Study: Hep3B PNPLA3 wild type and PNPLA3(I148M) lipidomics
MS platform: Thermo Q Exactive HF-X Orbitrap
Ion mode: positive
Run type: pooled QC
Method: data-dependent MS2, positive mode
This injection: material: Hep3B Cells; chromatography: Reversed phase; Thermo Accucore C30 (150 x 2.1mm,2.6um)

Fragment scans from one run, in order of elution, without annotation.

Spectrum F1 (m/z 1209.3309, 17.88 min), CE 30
112.8592 122
167.0550 137
227.0392 153
247.2906 117
287.0035 144
302.7930 999
320.8454 117
361.0261 132
412.2157 121
479.4677 133
711.9865 319
1105.5806 153

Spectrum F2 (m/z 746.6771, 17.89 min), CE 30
105.0699 49
131.0853 45
302.7884 78
355.2987 88
384.3252 999
385.3285 53
401.3524 334
701.0757 40

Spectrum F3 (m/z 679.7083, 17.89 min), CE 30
138.8821 183
182.0796 216
195.1809 193
266.2837 999
267.8535 200
285.8456 208
289.3487 222
302.7865 939
337.6990 223
353.2112 197
401.9084 219
413.8469 184
495.3772 230
526.8192 181
587.4688 227
616.6393 312

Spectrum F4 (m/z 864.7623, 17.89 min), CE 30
69.9307 173
78.0040 176
86.0937 172
112.0863 169
143.9274 191
179.8343 179
234.1194 205
276.3174 169
302.7885 999
311.6965 183
348.9143 174
400.8203 174
576.0163 210

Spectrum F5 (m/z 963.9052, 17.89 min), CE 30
78.9976 121
97.0616 138
100.1122 365
168.8723 119
190.1756 124
205.2153 122
216.0920 139
238.8891 128
240.0480 154
256.9690 122
265.9318 128
302.7788 269
302.8018 253
364.3561 349
381.3828 999
545.1049 161
618.3616 131
645.6272 745
703.7938 148

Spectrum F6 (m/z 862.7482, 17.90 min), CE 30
95.0858 692
119.0794 560
157.9713 547
337.4199 596
401.2183 590
423.8612 581
423.8955 588
479.7887 501
563.4655 999
613.1625 536
744.8873 618
810.0236 524

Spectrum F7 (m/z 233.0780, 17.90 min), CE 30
62.0091 244
116.9851 214
123.1386 199
151.0753 333
213.2074 999
213.2187 177
233.0773 903

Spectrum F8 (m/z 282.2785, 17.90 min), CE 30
68.9591 111
177.8529 124
213.2622 675
216.8808 127
234.1683 145
282.2789 999

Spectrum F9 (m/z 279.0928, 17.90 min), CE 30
52.9963 37
57.0704 46
81.8788 49
84.1202 42
144.1355 40
149.0230 199
173.0315 45
213.2475 135
213.2620 50
219.0562 72
279.0928 999

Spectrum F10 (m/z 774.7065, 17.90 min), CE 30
72.9307 69
74.0969 999
121.1131 84
160.1953 82
301.0097 83
302.7808 127
302.8009 192
384.3250 172
398.4444 72
401.3528 132
642.0020 77

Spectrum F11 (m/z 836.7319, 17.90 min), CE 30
63.9201 341
74.0297 317
184.0728 725
280.7116 348
302.7836 999
302.8046 613
321.9467 387
403.9454 330
537.4486 399
577.5159 658
584.8242 446
586.1628 364

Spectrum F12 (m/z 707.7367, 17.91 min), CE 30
62.0816 178
74.0969 499
90.0741 101
91.9722 112
210.7921 999
274.7900 98
302.7857 288
495.1623 113
576.8976 120
585.3928 103
590.2305 129

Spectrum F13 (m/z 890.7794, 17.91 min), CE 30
158.9658 137
168.1632 134
199.0433 120
200.0163 125
211.8170 999
242.9476 131
302.7850 167
408.0677 133
445.9792 154
594.5856 145

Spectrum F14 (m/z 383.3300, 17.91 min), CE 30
55.0366 41
63.9763 38
72.8831 49
81.0703 104
100.0882 53
107.9729 41
112.1030 41
167.0951 46
180.1370 49
281.1498 44
286.8212 42
302.8006 135
340.0840 49
383.3300 999

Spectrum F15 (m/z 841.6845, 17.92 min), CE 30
61.9185 121
84.9151 141
158.2066 120
177.8592 115
184.0730 999
230.1913 130
253.7399 121
292.2992 699
293.3022 154
302.7836 331
330.1339 125
332.9027 118
353.2969 127
440.9096 133
517.4170 119
559.4294 170
841.6813 220

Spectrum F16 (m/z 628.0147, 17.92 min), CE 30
89.0600 891
96.8912 505
118.9716 522
123.0738 487
133.0858 565
167.0529 544
302.7863 999
304.1509 520
305.9225 518
474.6976 590
593.3117 582

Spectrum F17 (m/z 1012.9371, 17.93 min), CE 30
105.0700 131
138.8201 83
298.7851 93
302.7892 339
367.2978 109
375.9817 93
384.3252 999
386.3411 215
401.3516 382
536.2477 102
602.1991 97

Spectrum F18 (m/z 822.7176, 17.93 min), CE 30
83.9322 50
101.9353 56
121.0839 51
183.8135 52
184.0731 999
217.9939 48
226.0753 58
292.2991 870
302.7855 245
302.8067 110
332.2936 55
588.6605 66
704.0430 71

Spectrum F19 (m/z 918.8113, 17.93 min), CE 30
74.0969 165
125.0192 118
185.9517 104
209.8310 106
211.0225 999
282.1029 112
302.7934 235
324.0632 99
469.1833 115
743.6726 130
765.8038 147
833.9055 123

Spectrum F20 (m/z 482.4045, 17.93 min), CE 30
53.0653 171
89.0600 540
112.9783 189
133.0856 699
170.9807 186
210.9969 172
211.0114 999
211.0286 590
302.7871 247
313.0955 190
337.7845 168
392.9799 195
441.2959 238

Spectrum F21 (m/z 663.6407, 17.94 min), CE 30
62.0023 110
69.0190 90
97.9544 81
100.1122 414
154.1866 75
154.8309 82
214.1002 75
226.0907 85
240.9516 80
260.7429 88
268.1743 83
302.7906 111
313.7520 81
364.3557 323
381.3829 999
439.2010 171
495.2635 514
551.3274 107

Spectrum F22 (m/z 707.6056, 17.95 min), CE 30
72.9014 100
74.0967 130
75.9403 101
88.0694 100
100.0145 95
115.8461 93
135.0273 92
173.8113 91
277.9171 111
302.7899 295
319.0196 121
538.1425 132
707.6027 999

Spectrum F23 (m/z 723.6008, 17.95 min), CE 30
74.0970 71
167.1146 31
227.1513 39
264.2681 62
268.8944 34
302.7770 64
302.7983 133
448.1497 34
495.2642 136
701.6857 64
723.5999 999

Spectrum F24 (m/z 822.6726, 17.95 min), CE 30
93.0338 70
96.1349 60
129.0541 65
141.8619 60
184.0732 999
292.2990 721
302.7870 204
310.3077 70

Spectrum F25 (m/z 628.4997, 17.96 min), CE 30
68.9672 491
72.0254 482
77.0515 447
79.0714 539
89.0600 979
91.0321 471
133.0860 999
197.0249 521
241.9401 545
253.2412 461
302.7866 905
371.0569 514
562.8083 578
572.8258 580

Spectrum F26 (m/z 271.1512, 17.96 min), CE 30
77.9799 155
91.0484 196
158.0162 198
271.1508 999

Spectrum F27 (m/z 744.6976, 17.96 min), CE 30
84.0269 317
109.0930 314
131.9279 318
158.1796 388
226.1926 335
302.7977 417
384.3242 999
386.3419 500
393.9141 310
606.4916 327
671.4948 350
743.1042 374

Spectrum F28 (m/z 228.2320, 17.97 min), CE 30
62.0341 76
85.1001 57
97.0652 49
138.0358 66
149.0596 293
211.9543 58
211.9645 380
211.9826 70
228.2318 999

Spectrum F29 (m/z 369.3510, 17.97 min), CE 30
59.9754 283
64.0489 269
106.1073 250
256.1965 254
302.7973 999
369.3513 450

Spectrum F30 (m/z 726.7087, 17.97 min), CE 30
50.9027 245
83.0331 267
90.0499 256
111.1172 224
140.8996 232
141.0201 232
148.8412 240
166.0194 247
199.1527 266
228.9902 270
230.9699 279
241.0718 260
302.7850 999
381.3839 705
384.3255 636
385.3290 619
599.2269 257
645.6240 536
701.6923 408

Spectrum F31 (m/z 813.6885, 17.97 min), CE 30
179.1099 113
184.0731 999
193.2253 111
302.7961 134
384.9859 127
411.8738 122
484.9650 127

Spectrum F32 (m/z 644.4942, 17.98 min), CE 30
71.8813 388
89.0600 999
133.0857 991
220.1068 372
272.7230 407
300.2998 428
302.3608 390
302.7942 923
553.6807 474
559.3528 441

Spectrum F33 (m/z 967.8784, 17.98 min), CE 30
105.0701 86
297.7755 49
298.8026 54
302.7819 103
302.8019 89
309.2602 57
355.2992 154
359.3931 46
384.3251 999
386.3404 338
401.3523 171
637.6331 60
652.7800 57
713.2922 67

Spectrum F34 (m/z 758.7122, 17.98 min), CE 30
74.0969 999
118.8977 82
131.9579 82
165.9516 76
184.0730 606
224.9003 92
299.0621 149
302.7943 334
329.1269 84
359.0285 161
384.3251 134
386.3406 112
414.3712 123
419.1600 108
474.9748 95
479.2871 85
490.3230 84
502.0600 85
513.4601 91
623.5033 86
701.6630 175

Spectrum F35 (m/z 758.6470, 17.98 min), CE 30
57.9728 92
74.0969 999
91.0576 105
136.9655 110
184.0730 680
216.8943 106
299.0609 121
302.7912 619
359.0294 152
384.3250 184
629.9720 115
644.3828 117
704.6757 172

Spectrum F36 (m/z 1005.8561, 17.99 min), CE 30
73.9793 154
148.0564 140
193.7746 156
302.7914 636
408.3831 132
490.7664 135
510.1058 163
551.0055 145
591.6401 199
701.3994 286
705.5872 562
764.7686 147
843.5834 162
991.0977 158
1005.8555 999

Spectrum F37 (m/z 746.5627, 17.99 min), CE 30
89.0601 44
117.0698 48
131.0855 52
355.3000 101
384.3252 999
385.3289 90
401.3516 342

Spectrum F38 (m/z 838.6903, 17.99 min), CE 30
72.0579 886
89.9460 949
139.0575 851
173.0274 929
225.0474 999
436.6801 879
520.7514 914
540.7340 834
736.3694 952

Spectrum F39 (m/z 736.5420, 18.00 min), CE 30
74.0969 999
123.9864 146
134.9910 163
138.1725 141
217.7491 167
302.7829 400
367.2241 287
370.3135 160
447.0585 180
541.7493 164
665.3050 192
700.9647 223

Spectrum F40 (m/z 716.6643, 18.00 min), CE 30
89.0600 456
111.8974 275
133.0856 339
161.0540 262
214.1304 999
302.7864 351
384.3257 360
386.3411 361
386.3678 335
477.5785 309
674.7308 372

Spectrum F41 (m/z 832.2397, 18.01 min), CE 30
88.0299 215
112.9570 217
184.0729 677
238.8790 260
299.0608 318
302.7893 999
355.0688 271
490.3916 276
631.3323 279

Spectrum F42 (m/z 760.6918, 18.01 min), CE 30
74.0969 59
145.0512 42
184.0731 999
196.2336 43
280.0033 41
302.7879 156
384.3253 273
401.3506 57

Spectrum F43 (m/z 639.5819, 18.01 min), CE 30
100.0288 559
302.7869 999
339.9952 493
358.3101 945
381.6655 508
393.6877 495
395.2609 601
423.3032 528

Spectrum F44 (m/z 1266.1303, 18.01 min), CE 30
131.0853 80
262.1463 48
302.7788 91
302.7994 266
355.2980 119
384.3253 999
401.3509 299
616.4297 65
710.9713 89
971.2990 56
1115.2949 51

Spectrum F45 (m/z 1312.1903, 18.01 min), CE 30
108.9178 143
123.9241 154
153.8848 125
159.8038 144
302.7816 339
302.8018 256
361.1512 157
376.4490 141
384.3247 999
385.3289 432
401.3519 364
402.3547 153
406.1334 144
461.3639 157
628.0232 152
741.0731 175

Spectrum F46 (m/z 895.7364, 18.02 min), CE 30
90.0604 315
90.0675 338
123.8677 331
152.8475 318
159.8166 265
184.0728 498
215.2314 999
215.2425 486
227.2459 285
293.2070 477
436.0910 388
447.2838 340
500.4269 324
532.8953 340
598.0623 337
613.4786 615
895.7316 585

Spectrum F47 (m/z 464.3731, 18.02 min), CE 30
74.0968 240
92.9619 241
149.0223 235
170.9586 280
244.9440 281
302.7872 999

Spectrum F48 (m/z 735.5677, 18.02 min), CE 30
53.9357 330
269.2501 249
302.7854 846
313.2900 285
349.2125 350
367.2239 999
370.8948 286
382.7814 262
613.4701 300
615.5977 276
675.5739 348
679.5911 288

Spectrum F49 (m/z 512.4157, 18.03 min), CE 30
54.9928 463
65.9540 474
89.0600 999
126.0558 471
133.0858 539
156.9843 538
158.9879 491
210.8322 564
210.8668 399
248.9252 473
302.7943 897
354.3410 518
375.6965 516
445.9040 536
491.6834 487

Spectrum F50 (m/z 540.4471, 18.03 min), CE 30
71.8868 428
73.0800 407
85.0302 430
89.0599 946
110.1054 405
112.0069 409
133.0857 999
141.9270 429
202.2533 464
302.7821 956
302.8021 853
367.9137 476

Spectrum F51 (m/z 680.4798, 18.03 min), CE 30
50.9092 248
60.9014 301
81.8833 274
176.9588 282
302.7930 999
369.6591 298
401.0527 243
463.0208 276
495.2632 474
503.9051 257

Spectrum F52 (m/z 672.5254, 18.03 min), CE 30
77.9230 568
84.0534 491
89.0599 999
90.1062 435
159.8142 528
181.9999 466
262.7167 533
270.7755 509
302.7890 774
473.7703 501
606.2926 587
646.0350 633

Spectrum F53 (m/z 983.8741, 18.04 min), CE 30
105.0702 44
117.0700 51
215.0038 50
355.2990 123
367.2982 42
384.3253 999
401.3516 289

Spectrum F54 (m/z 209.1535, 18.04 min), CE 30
56.8935 104
110.9992 106
123.0802 135
149.0230 279
167.0553 212
209.1532 999

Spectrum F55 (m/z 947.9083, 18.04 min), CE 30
100.1122 304
179.0533 160
214.9281 374
214.9391 391
305.9441 210
381.3834 999
462.0597 182
463.2293 208
542.7173 188
618.6844 207
645.6295 392
759.4827 234
798.3088 205

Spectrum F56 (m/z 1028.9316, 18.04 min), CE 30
73.9586 41
105.0701 56
154.1426 42
302.7837 95
355.2983 88
382.8425 49
384.3252 999
385.3294 88
401.3516 480
402.3545 48
550.6142 46
665.5983 63
718.1194 56
893.2761 51

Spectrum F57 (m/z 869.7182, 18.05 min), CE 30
151.0978 393
193.0868 390
194.0861 377
201.1261 458
302.8006 999
433.8135 543
474.3735 434
587.4598 511
640.2808 517
657.8894 541
701.2097 541
796.1162 554

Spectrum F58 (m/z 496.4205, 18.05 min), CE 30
55.9166 474
89.0602 999
113.8780 518
132.0224 548
133.0857 787
147.0726 517
162.1657 451
189.2011 456
210.0840 476
210.9218 517
299.9013 590
363.3503 528
367.3430 515
421.9085 563
445.2433 635
477.5333 519

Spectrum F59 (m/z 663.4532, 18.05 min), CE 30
100.1123 208
166.9443 76
178.0952 81
197.7946 81
199.9907 70
302.7895 312
339.7059 78
364.3566 233
381.3830 999
392.7086 77
439.2024 189
495.2656 490
561.5396 101
585.6722 89
649.5709 90

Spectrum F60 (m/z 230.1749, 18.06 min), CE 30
62.0931 290
105.0034 265
128.0191 587
134.8999 325
147.0502 999
165.0604 747
170.1171 424
195.1372 635
213.1474 402

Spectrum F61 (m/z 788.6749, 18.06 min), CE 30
86.0787 79
100.9266 81
173.7905 90
184.0731 999
210.0050 106
233.1444 100
302.7913 287
308.0662 90
313.0808 94
336.7406 108
547.2654 104

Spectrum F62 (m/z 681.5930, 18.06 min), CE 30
100.1123 333
364.3566 234
381.3831 999
645.6284 270

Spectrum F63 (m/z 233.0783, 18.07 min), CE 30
57.9700 177
100.9527 171
226.1745 168
230.1238 163
233.0780 999
